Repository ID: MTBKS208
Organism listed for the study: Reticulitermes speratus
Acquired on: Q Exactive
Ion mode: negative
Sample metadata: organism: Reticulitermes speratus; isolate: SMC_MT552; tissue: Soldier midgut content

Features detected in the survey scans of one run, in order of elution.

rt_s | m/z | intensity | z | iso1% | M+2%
3437 | 476.0832 | 1.6e4 | - | - | -
3437 | 545.9923 | 1.6e4 | - | - | -
3440 | 507.7964 | 1.7e4 | - | - | -
3442 | 340.8579 | 3.2e4 | - | - | -
3442 | 299.8658 | 3.0e4 | - | - | -
3442 | 441.9731 | 2.4e4 | - | - | -
3442 | 473.9498 | 2.1e4 | - | - | -
3442 | 547.8043 | 1.7e4 | - | - | -
3442 | 230.9855 | 1.4e4 | - | - | -
3444 | 297.8270 | 3.2e4 | - | - | -
3444 | 611.7165 | 2.8e4 | - | - | -
3444 | 541.7850 | 2.2e4 | - | - | -
3444 | 248.9216 | 2.2e4 | - | - | -
3444 | 537.7474 | 2.1e4 | - | - | -
3444 | 659.7157 | 2.1e4 | - | - | -
3444 | 391.0311 | 2.0e4 | - | - | -
3444 | 300.0037 | 1.3e4 | - | - | -
3447 | 504.8015 | 2.7e4 | - | - | -
3447 | 376.9633 | 2.6e4 | - | - | -
3447 | 365.8837 | 2.5e4 | - | - | -
3447 | 430.8950 | 2.4e4 | - | - | -
3447 | 256.9393 | 2.4e4 | - | - | -
3447 | 460.0362 | 2.0e4 | - | - | -
3447 | 313.1649 | 1.8e4 | - | - | -
3447 | 399.9267 | 1.8e4 | - | - | -
3449 | 569.8893 | 3.5e4 | - | - | -
3449 | 279.9544 | 2.7e4 | - | - | -
3449 | 427.8788 | 2.4e4 | - | - | -
3449 | 555.7405 | 2.2e4 | - | - | -
3449 | 226.9626 | 1.8e4 | - | - | -
3451 | 334.8634 | 2.5e4 | - | - | -
3451 | 372.0076 | 2.4e4 | - | - | -
3451 | 362.9729 | 1.7e4 | - | - | -
3453 | 237.9299 | 1.6e4 | - | - | -
3455 | 504.7784 | 2.4e4 | - | - | -
3455 | 517.7734 | 2.2e4 | - | - | -
3455 | 350.9292 | 2.2e4 | - | - | -
3455 | 231.9174 | 1.7e4 | - | - | -
3458 | 395.9077 | 3.9e4 | - | - | -
3458 | 484.8339 | 3.0e4 | - | - | -
